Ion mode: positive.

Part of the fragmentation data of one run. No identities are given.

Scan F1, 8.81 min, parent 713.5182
152.072[14],
224.118[12],
228.202[13],
321.220[19],
343.221[15],
398.363[15],
438.286[15],
467.821[12],
473.312[16],
475.289[15],
484.301[12],
541.871[22],
547.412[14],
592.448[14],
599.468[12],
615.275[12],
623.532[21],
671.940[18],
709.731[14],
710.448[14],
710.518[28],
710.561[28],
711.502[20],
711.545[64],
713.516[1000]

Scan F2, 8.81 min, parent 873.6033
125.096[26],
129.059[26],
161.079[23],
175.137[35],
193.081[23],
223.099[25],
223.128[26],
224.059[22],
233.174[28],
235.127[29],
309.322[26],
319.230[27],
350.262[26],
367.196[30],
412.159[22],
489.317[25],
501.344[23],
519.309[22],
585.863[24],
705.505[24],
713.493[26],
820.018[29],
846.578[22],
870.461[27],
870.495[26],
871.134[49],
871.621[98],
873.601[1000]

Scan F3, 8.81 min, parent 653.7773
117.093[221],
174.102[123],
181.138[128],
204.170[128],
214.131[106],
227.143[111],
229.142[157],
235.183[123],
262.245[111],
264.274[111],
343.237[119],
353.280[140],
364.261[119],
375.250[115],
401.228[557],
403.252[153],
411.364[179],
443.330[115],
506.438[111],
562.364[111],
563.375[145],
632.579[123],
637.455[149],
639.394[119],
644.417[132],
651.433[170],
651.529[319],
653.780[1000]

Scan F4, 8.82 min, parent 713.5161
103.075[23],
139.111[21],
145.122[25],
166.121[24],
175.135[31],
201.154[21],
205.151[26],
221.154[22],
257.246[23],
302.201[20],
307.230[23],
320.868[19],
397.380[26],
432.280[37],
439.779[24],
482.320[30],
641.412[19],
654.116[26],
654.511[37],
709.493[27],
709.987[21],
710.479[22],
710.509[42],
710.591[34],
711.506[21],
711.573[32],
711.690[32],
713.521[1000]

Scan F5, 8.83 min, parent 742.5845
149.047[114],
167.060[109],
225.045[169],
239.096[152],
262.254[1000],
263.262[285],
281.052[121],
299.061[517],
301.060[198],
344.976[150],
345.973[109],
355.072[283],
359.021[159],
416.038[118],
429.088[157],
457.279[101],
487.320[126],
503.107[459],
504.112[167],
505.111[118],
544.511[179],
545.507[246],
562.511[372],
563.512[176],
724.569[357],
725.572[312],
739.496[152],
739.554[172]

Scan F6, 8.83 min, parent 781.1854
115.076[97],
120.967[94],
133.086[177],
134.071[121],
135.086[82],
177.142[79],
191.100[79],
281.203[82],
285.008[82],
300.061[153],
341.261[85],
355.072[126],
356.063[226],
361.027[85],
361.273[82],
371.101[138],
398.211[109],
429.085[132],
430.093[126],
432.086[82],
509.353[82],
640.415[79],
722.148[94],
777.516[126],
777.555[206],
778.550[141],
779.581[171],
781.189[1000]

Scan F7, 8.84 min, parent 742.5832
157.121[161],
168.059[166],
225.044[230],
250.255[205],
262.255[1000],
263.260[192],
280.266[118],
281.052[187],
283.036[177],
299.060[742],
300.057[123],
301.064[146],
359.046[143],
361.017[118],
417.033[141],
429.086[135],
430.092[133],
503.134[133],
544.502[182],
545.510[210],
562.515[547],
563.532[233],
653.430[115],
724.574[345],
725.584[366],
739.520[233],
739.560[169],
740.588[130]

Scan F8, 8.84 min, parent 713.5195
83.082[31],
108.087[43],
116.078[29],
117.091[53],
215.150[29],
223.095[46],
227.135[31],
267.085[29],
275.197[31],
276.152[34],
287.182[39],
292.188[57],
321.739[29],
327.209[35],
361.233[34],
385.233[29],
411.209[41],
469.366[34],
475.380[34],
487.333[46],
561.875[35],
631.438[34],
710.545[36],
711.433[52],
711.515[76],
711.584[50],
711.769[33],
713.518[1000]

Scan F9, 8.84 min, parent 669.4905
87.042[40],
101.097[51],
117.088[45],
130.091[40],
131.105[42],
137.059[37],
137.109[34],
157.017[34],
175.137[34],
202.126[34],
244.191[45],
247.164[33],
248.190[49],
255.152[33],
262.192[33],
385.229[36],
399.313[37],
400.247[38],
425.306[42],
488.339[37],
535.327[36],
666.061[41],
666.455[53],
666.697[50],
666.969[38],
667.461[61],
667.509[134],
669.494[1000]

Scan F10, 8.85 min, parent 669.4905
103.072[19],
143.107[19],
160.124[18],
215.117[17],
234.117[17],
234.184[21],
264.248[17],
267.184[20],
283.274[21],
301.219[18],
311.328[21],
331.157[17],
335.219[26],
361.042[17],
419.353[29],
456.351[18],
479.342[19],
536.408[20],
603.405[20],
647.885[25],
648.637[46],
649.502[26],
649.631[24],
665.408[21],
666.424[19],
667.136[23],
667.503[62],
669.491[1000]

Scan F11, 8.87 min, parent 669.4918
87.042[18],
108.087[23],
111.116[19],
117.091[67],
151.081[18],
175.127[19],
186.132[23],
213.222[19],
225.111[18],
239.800[24],
244.156[19],
264.265[20],
277.176[23],
339.241[19],
389.267[19],
395.258[20],
408.247[23],
425.277[18],
460.291[19],
520.312[21],
536.455[21],
648.625[38],
665.534[20],
666.464[65],
666.539[21],
667.185[19],
667.485[61],
669.490[1000]

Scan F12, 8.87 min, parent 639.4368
83.086[412],
108.088[382],
139.105[353],
171.138[397],
190.976[471],
195.803[515],
204.154[471],
211.101[368],
219.060[412],
224.150[382],
245.167[397],
248.244[471],
291.233[456],
299.316[368],
310.310[471],
325.330[456],
328.258[515],
371.242[956],
377.195[397],
398.289[573],
445.285[368],
511.335[368],
580.552[382],
620.525[662],
628.417[500],
636.430[500],
637.504[471],
639.430[1000]

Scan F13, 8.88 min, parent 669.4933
87.046[42],
101.053[25],
119.087[25],
159.124[37],
166.098[29],
175.133[42],
179.112[34],
186.126[26],
191.128[32],
196.136[27],
211.204[31],
233.813[33],
249.118[30],
249.178[31],
284.813[28],
291.215[70],
351.232[33],
371.255[29],
378.157[28],
413.278[29],
648.630[33],
666.197[33],
666.449[112],
666.584[46],
667.438[34],
667.513[68],
667.954[45],
669.496[1000]

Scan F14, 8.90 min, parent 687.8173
87.045[257],
119.102[284],
125.099[169],
175.118[196],
175.135[250],
183.110[196],
192.102[182],
195.147[196],
214.113[291],
254.127[182],
255.201[216],
302.207[405],
305.148[189],
325.214[189],
333.182[176],
386.772[169],
395.352[277],
402.231[365],
403.661[189],
409.262[230],
429.285[209],
450.343[209],
503.329[189],
670.444[176],
684.486[453],
684.558[216],
685.541[1000],
686.031[182]

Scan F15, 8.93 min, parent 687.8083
87.051[161],
108.088[199],
117.089[317],
124.087[186],
156.114[180],
159.137[155],
165.117[168],
166.123[180],
168.143[174],
171.114[248],
175.141[416],
183.104[161],
196.151[174],
272.696[168],
293.102[236],
355.276[174],
368.336[155],
380.237[453],
387.240[236],
405.261[255],
435.282[161],
473.660[236],
525.418[205],
673.474[267],
684.477[236],
685.431[279],
685.521[1000],
685.578[223]

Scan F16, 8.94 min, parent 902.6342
95.084[48],
117.090[56],
144.116[71],
157.122[52],
160.081[52],
215.152[46],
226.170[169],
301.102[65],
323.148[48],
323.182[73],
325.189[48],
331.229[63],
351.149[54],
353.262[46],
380.270[56],
465.340[48],
469.232[54],
573.418[48],
617.445[67],
619.400[50],
679.444[60],
733.101[77],
831.251[56],
839.164[58],
869.478[46],
873.976[67],
900.672[89],
902.626[1000]

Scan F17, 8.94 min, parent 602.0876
81.029[101],
87.042[108],
115.077[108],
117.094[108],
142.076[132],
153.068[111],
173.073[101],
175.065[115],
214.139[118],
223.083[104],
224.160[139],
267.179[142],
272.177[108],
280.260[122],
298.884[142],
317.172[507],
318.173[163],
330.230[111],
345.205[115],
397.197[111],
409.270[118],
411.364[1000],
412.366[156],
438.300[125],
505.249[125],
598.505[104],
599.418[247],
600.415[118]

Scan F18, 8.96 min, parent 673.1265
99.095[98],
108.088[101],
109.091[98],
117.089[108],
135.082[95],
143.115[95],
166.127[108],
213.100[101],
216.132[117],
260.187[123],
263.203[152],
273.186[114],
274.859[117],
277.188[123],
282.288[120],
394.347[111],
396.359[190],
408.263[108],
444.200[92],
563.368[111],
611.474[117],
669.468[120],
669.969[120],
670.473[101],
670.566[101],
671.447[285],
671.508[104],
673.121[1000]

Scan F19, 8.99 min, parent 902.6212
117.089[69],
121.105[75],
157.122[49],
168.121[42],
175.144[42],
225.125[45],
257.177[39],
279.198[49],
280.178[42],
317.892[47],
323.221[39],
415.371[61],
448.301[50],
476.986[39],
519.081[44],
612.498[47],
639.462[41],
678.451[41],
735.537[53],
786.231[66],
899.067[41],
899.613[113],
899.680[132],
900.107[45],
900.170[88],
900.573[64],
900.642[67],
902.629[1000]

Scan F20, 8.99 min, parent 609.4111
117.089[123],
117.104[107],
118.055[115],
121.093[126],
155.075[103],
188.152[123],
201.168[111],
206.136[130],
235.831[123],
273.178[146],
280.260[115],
281.292[138],
299.174[146],
310.303[138],
325.295[119],
326.306[237],
331.224[146],
331.251[142],
390.234[115],
400.244[107],
467.811[119],
588.534[213],
606.422[142],
606.591[443],
607.386[308],
607.509[107],
607.614[202],
609.410[1000]

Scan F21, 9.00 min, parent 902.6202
108.085[39],
115.051[25],
116.056[26],
133.101[24],
157.103[31],
157.121[34],
215.138[26],
237.166[24],
253.142[26],
292.243[27],
293.872[41],
381.252[29],
388.247[32],
436.742[24],
554.355[29],
599.453[26],
616.278[25],
623.396[25],
641.438[25],
662.496[24],
679.465[41],
836.087[25],
856.994[26],
857.499[26],
892.141[29],
898.267[24],
900.136[54],
902.619[1000]

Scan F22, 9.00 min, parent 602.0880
117.091[53],
157.100[49],
159.140[55],
161.135[49],
173.077[53],
186.119[51],
197.136[51],
215.151[48],
227.130[53],
228.819[145],
254.206[60],
287.204[58],
291.156[48],
317.175[293],
318.179[58],
319.190[133],
320.195[64],
330.201[49],
373.237[69],
389.238[49],
411.363[1000],
412.368[512],
413.236[60],
495.805[48],
524.878[48],
598.739[49],
600.072[65],
600.490[53]

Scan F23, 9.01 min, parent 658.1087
102.105[99],
108.086[413],
117.092[244],
137.102[120],
157.125[113],
205.092[120],
215.140[106],
233.176[110],
236.127[102],
238.173[131],
289.136[148],
373.196[95],
392.238[124],
401.232[187],
402.227[148],
403.243[265],
404.253[152],
447.032[102],
517.366[141],
569.027[99],
628.640[177],
654.469[120],
654.502[212],
655.343[127],
655.434[99],
655.486[124],
656.491[110],
658.108[1000]

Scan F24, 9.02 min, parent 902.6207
117.091[33],
157.120[35],
209.030[34],
220.190[35],
236.167[50],
249.187[33],
262.188[35],
334.223[41],
334.975[40],
340.230[44],
393.218[34],
501.411[55],
560.191[34],
591.611[34],
604.395[40],
631.495[48],
643.396[40],
696.433[54],
804.564[61],
825.605[34],
844.234[43],
848.559[44],
899.630[45],
899.739[35],
900.151[47],
900.578[38],
900.682[37],
902.625[1000]

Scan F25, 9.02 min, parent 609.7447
108.084[157],
137.106[84],
143.109[97],
157.124[94],
195.806[107],
196.092[80],
217.206[124],
277.134[137],
309.326[80],
329.217[134],
351.329[97],
402.811[87],
463.272[84],
516.846[77],
541.330[77],
589.471[161],
589.542[127],
602.501[80],
605.746[80],
606.431[90],
606.474[134],
606.595[90],
606.815[114],
607.396[331],
607.461[94],
607.585[97],
607.615[171],
609.748[1000]

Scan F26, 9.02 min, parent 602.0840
101.092[58],
108.089[130],
149.137[58],
157.102[85],
211.151[63],
244.160[91],
245.140[58],
248.164[59],
267.176[98],
271.161[74],
273.186[90],
301.129[56],
302.199[91],
311.218[59],
317.179[157],
319.206[83],
349.296[59],
389.256[54],
400.262[59],
411.366[1000],
412.367[323],
437.277[80],
438.795[98],
447.298[105],
505.349[66],
524.341[73],
599.413[69],
600.485[113]

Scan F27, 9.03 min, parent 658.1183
81.032[155],
123.036[85],
124.040[95],
166.122[98],
186.122[180],
196.135[108],
230.993[89],
267.186[158],
271.126[104],
273.192[89],
273.704[114],
321.243[92],
331.225[123],
335.227[95],
339.175[101],
401.234[190],
402.237[108],
403.246[364],
403.320[95],
419.276[108],
449.363[89],
554.413[127],
654.454[120],
654.536[174],
655.511[136],
655.688[108],
656.508[123],
658.115[1000]

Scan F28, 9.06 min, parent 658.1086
82.034[161],
89.055[145],
117.087[167],
143.088[188],
157.127[140],
175.139[161],
195.147[134],
233.176[188],
237.107[134],
247.836[177],
260.113[140],
277.174[210],
381.312[156],
381.377[183],
396.361[194],
402.249[161],
403.255[333],
403.305[167],
404.245[199],
412.362[151],
463.275[140],
567.891[161],
599.664[167],
640.552[177],
654.629[140],
654.932[156],
655.506[360],
658.111[1000]

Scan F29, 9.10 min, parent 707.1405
79.066[107],
81.031[110],
157.137[110],
228.817[187],
232.144[107],
242.040[94],
244.172[100],
270.066[114],
281.177[97],
283.266[104],
306.208[171],
320.897[130],
364.733[110],
391.303[100],
451.332[90],
607.413[124],
627.526[127],
651.431[144],
653.463[104],
680.445[100],
703.459[144],
703.516[110],
704.505[137],
704.624[104],
704.709[144],
705.468[144],
705.518[161],
707.145[1000]

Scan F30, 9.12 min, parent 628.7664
99.080[500],
117.089[561],
118.092[354],
159.117[293],
166.130[341],
179.117[305],
186.120[573],
190.893[585],
190.909[1000],
191.028[341],
192.895[317],
195.149[451],
227.135[512],
291.219[390],
321.167[305],
324.263[305],
331.250[415],
351.744[317],
371.256[439],
374.190[305],
389.249[341],
405.905[305],
418.781[451],
483.288[463],
621.431[354],
625.489[573],
625.602[378],
626.440[354]

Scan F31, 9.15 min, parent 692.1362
108.087[122],
159.119[125],
188.901[161],
190.902[443],
191.177[110],
203.147[133],
221.148[145],
233.168[314],
264.165[176],
331.229[133],
342.218[137],
349.883[118],
361.919[122],
372.323[125],
429.278[157],
431.269[118],
459.341[173],
491.389[137],
507.383[137],
526.353[122],
527.295[122],
538.351[129],
622.202[149],
654.129[118],
679.505[114],
689.482[184],
690.499[337],
692.135[1000]

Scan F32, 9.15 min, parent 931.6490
87.077[85],
99.080[91],
108.088[129],
132.090[110],
175.133[85],
181.133[79],
215.002[79],
269.821[73],
274.066[85],
324.961[76],
389.270[85],
396.965[110],
418.271[82],
454.376[73],
534.803[73],
596.936[91],
635.328[91],
653.583[110],
669.390[79],
767.500[76],
801.525[76],
927.642[174],
927.702[76],
928.165[85],
929.060[98],
929.123[117],
929.677[221],
931.642[1000]

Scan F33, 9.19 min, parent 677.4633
99.080[109],
101.055[122],
101.079[147],
108.085[198],
117.095[151],
155.065[101],
157.122[118],
175.131[164],
177.086[118],
186.123[328],
249.163[122],
282.281[168],
323.148[118],
351.230[223],
391.259[109],
393.356[105],
397.263[160],
397.377[105],
413.346[143],
447.283[126],
511.308[105],
563.373[118],
603.408[105],
635.857[168],
661.601[105],
674.467[113],
675.489[151],
677.461[1000]

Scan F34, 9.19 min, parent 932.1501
224.173[64],
231.166[40],
326.795[52],
380.223[62],
432.292[44],
445.313[64],
563.363[42],
568.941[52],
660.451[52],
679.490[94],
694.903[54],
703.433[60],
713.833[42],
761.571[44],
767.044[50],
783.759[50],
799.998[60],
817.000[56],
890.111[46],
924.691[84],
927.653[52],
929.166[44],
929.331[46],
929.521[50],
929.616[56],
929.670[146],
930.615[68],
932.139[1000]

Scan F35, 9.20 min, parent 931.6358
101.096[36],
124.085[43],
175.131[62],
307.186[37],
331.229[48],
340.776[36],
363.910[36],
397.159[44],
405.020[41],
453.308[41],
468.965[43],
477.275[36],
499.340[57],
525.874[39],
552.857[44],
603.421[39],
649.421[110],
658.766[50],
699.494[41],
749.499[43],
774.470[50],
795.623[50],
852.542[43],
878.243[44],
909.928[64],
929.615[44],
929.665[98],
931.642[1000]

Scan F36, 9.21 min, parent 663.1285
108.085[531],
117.089[531],
123.047[383],
166.130[626],
175.133[400],
215.144[296],
217.176[278],
279.129[270],
282.279[287],
294.697[296],
296.274[270],
331.230[278],
348.699[322],
350.258[287],
361.229[418],
363.139[322],
384.268[261],
492.342[331],
495.260[365],
505.337[496],
510.320[261],
513.845[296],
649.057[322],
659.514[418],
659.804[339],
660.486[426],
661.430[470],
661.483[1000]

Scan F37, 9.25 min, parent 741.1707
99.080[410],
117.088[261],
133.085[239],
137.103[239],
173.136[231],
188.142[298],
193.116[224],
216.100[276],
226.166[231],
235.143[261],
283.130[216],
301.192[216],
305.166[224],
374.233[246],
411.365[321],
413.185[246],
432.766[216],
439.359[224],
497.346[239],
719.628[216],
737.494[716],
737.575[291],
737.643[246],
739.068[224],
739.177[381],
739.499[366],
739.570[686],
741.162[1000]

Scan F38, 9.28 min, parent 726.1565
117.091[115],
121.095[102],
179.118[96],
186.125[102],
190.900[115],
233.178[142],
233.814[99],
253.190[149],
282.293[96],
317.214[108],
320.335[102],
321.322[96],
347.245[93],
438.291[105],
503.259[99],
519.826[111],
539.370[96],
558.537[87],
588.415[87],
622.385[93],
677.196[130],
685.430[142],
704.727[87],
709.487[93],
722.972[130],
723.491[161],
723.589[108],
726.153[1000]

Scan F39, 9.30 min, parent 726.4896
108.085[99],
143.089[99],
207.100[87],
267.837[142],
347.182[93],
424.267[99],
447.814[108],
471.335[186],
517.362[131],
545.363[105],
559.439[87],
642.447[93],
679.475[137],
683.415[157],
685.441[108],
717.010[96],
722.613[113],
722.763[99],
723.479[151],
723.550[169],
723.972[102],
724.477[189],
724.530[96],
724.641[157],
724.722[145],
724.837[285],
724.974[116],
726.489[1000]

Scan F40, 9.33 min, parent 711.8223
79.056[745],
81.069[617],
101.099[575],
123.039[851],
133.084[681],
199.124[1000],
209.078[575],
233.179[681],
235.166[575],
301.196[809],
349.262[575],
359.261[575],
368.323[596],
379.241[575],
401.236[639],
417.237[702],
446.794[596],
447.298[681],
482.827[639],
525.335[617],
549.373[639],
658.097[660],
698.177[766],
708.449[723],
708.613[809],
709.609[958],
709.982[639],
710.171[723]

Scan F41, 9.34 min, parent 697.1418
108.087[192],
115.966[231],
137.104[353],
138.110[192],
143.000[173],
190.902[449],
225.132[224],
259.177[180],
271.265[199],
282.119[205],
307.812[173],
331.251[173],
356.234[199],
432.354[205],
476.355[180],
563.394[250],
622.434[321],
648.108[180],
693.530[192],
694.450[211],
694.825[205],
694.978[481],
695.150[244],
695.219[410],
695.459[468],
695.510[237],
695.564[295],
697.145[1000]

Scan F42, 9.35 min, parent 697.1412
87.042[216],
108.086[115],
145.123[112],
148.117[119],
175.136[97],
190.904[302],
195.151[259],
215.140[115],
245.170[129],
283.269[133],
307.212[112],
349.225[108],
355.284[108],
364.229[151],
389.247[144],
452.260[115],
464.362[101],
469.396[112],
493.333[112],
529.056[101],
551.031[115],
678.640[119],
694.973[101],
695.218[263],
695.424[137],
695.494[298],
695.550[176],
697.138[1000]

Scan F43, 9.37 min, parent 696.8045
97.066[82],
108.087[128],
137.109[138],
190.899[258],
191.900[174],
233.175[123],
243.171[90],
248.834[90],
259.171[100],
273.179[95],
273.204[84],
301.202[90],
302.711[107],
306.202[82],
322.229[115],
379.243[87],
390.280[95],
415.247[123],
441.312[95],
453.792[90],
475.320[97],
477.305[95],
505.329[90],
678.633[87],
693.476[136],
693.517[136],
695.238[271],
696.804[1000]

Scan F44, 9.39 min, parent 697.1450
99.078[93],
108.086[102],
137.104[102],
146.095[88],
166.126[75],
185.116[83],
186.124[150],
190.902[152],
215.144[75],
275.175[100],
277.179[85],
296.201[78],
303.189[78],
331.209[147],
395.761[93],
420.786[90],
441.321[95],
442.247[88],
509.351[78],
566.428[83],
593.399[78],
693.987[115],
694.538[140],
694.970[363],
695.227[160],
695.479[300],
695.539[205],
697.135[1000]

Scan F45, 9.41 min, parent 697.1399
101.081[96],
175.135[217],
181.095[105],
190.901[187],
244.164[87],
271.169[99],
415.250[84],
427.293[102],
441.318[123],
447.288[112],
465.099[102],
482.301[112],
489.329[90],
491.348[96],
527.444[123],
530.671[84],
531.077[108],
540.352[87],
653.217[108],
663.923[112],
678.452[87],
679.472[160],
693.442[133],
693.508[96],
694.635[96],
695.469[202],
695.538[139],
697.139[1000]

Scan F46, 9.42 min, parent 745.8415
87.046[167],
117.092[215],
117.107[134],
135.076[144],
187.070[167],
206.134[139],
216.135[182],
228.187[144],
233.174[215],
234.177[148],
264.703[148],
283.262[182],
334.260[134],
347.991[144],
359.164[139],
386.737[153],
388.739[144],
438.414[153],
576.430[144],
631.946[153],
726.461[153],
741.511[172],
742.510[167],
743.495[211],
743.546[392],
743.596[330],
743.897[158],
745.836[1000]

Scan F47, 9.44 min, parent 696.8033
101.094[81],
111.081[98],
159.113[104],
176.792[110],
186.124[110],
190.888[140],
215.144[101],
235.165[161],
264.266[101],
277.173[110],
281.690[93],
283.254[128],
302.215[84],
358.780[93],
361.258[81],
375.751[84],
393.052[87],
442.333[146],
568.953[81],
620.809[87],
676.593[81],
690.606[84],
693.486[179],
693.524[143],
694.492[119],
694.969[161],
695.215[113],
696.803[1000]

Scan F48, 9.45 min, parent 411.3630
80.944[46],
85.104[54],
95.087[80],
97.064[78],
109.064[78],
111.119[37],
125.018[43],
135.117[50],
138.063[41],
163.120[35],
175.124[83],
185.128[43],
191.181[39],
203.143[58],
203.181[93],
215.134[33],
243.083[33],
257.045[35],
346.786[48],
347.199[54],
350.242[46],
353.249[39],
355.092[45],
391.234[48],
394.345[56],
394.408[35],
409.254[37],
411.365[1000]

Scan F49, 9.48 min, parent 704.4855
117.091[87],
137.050[80],
173.080[119],
217.102[85],
241.104[73],
265.141[70],
273.184[99],
283.265[92],
291.315[73],
307.699[90],
351.205[80],
376.252[77],
391.280[75],
410.265[123],
415.934[126],
416.277[90],
438.275[82],
446.285[92],
515.652[85],
620.422[87],
640.734[70],
701.147[123],
701.468[87],
701.622[75],
702.001[254],
702.456[94],
702.505[167],
704.484[1000]

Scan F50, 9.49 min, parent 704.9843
108.086[255],
159.118[226],
172.107[204],
173.093[204],
190.901[241],
191.136[263],
233.163[248],
284.272[197],
285.184[212],
319.864[248],
380.279[226],
389.268[234],
423.263[204],
453.809[234],
525.370[277],
546.391[204],
561.417[248],
583.389[197],
632.977[234],
645.434[263],
660.886[197],
701.478[387],
701.556[255],
701.816[526],
702.148[482],
702.523[299],
703.470[365],
704.985[1000]

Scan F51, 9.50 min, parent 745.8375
117.085[172],
155.078[88],
175.136[115],
190.907[84],
192.124[98],
215.147[118],
243.117[95],
261.104[88],
302.731[88],
313.195[98],
364.902[98],
381.242[84],
399.796[95],
411.976[91],
429.283[108],
436.388[145],
459.003[115],
468.256[91],
555.860[88],
691.808[122],
691.979[132],
742.141[122],
742.598[95],
742.757[91],
743.544[216],
743.569[230],
743.604[250],
745.838[1000]
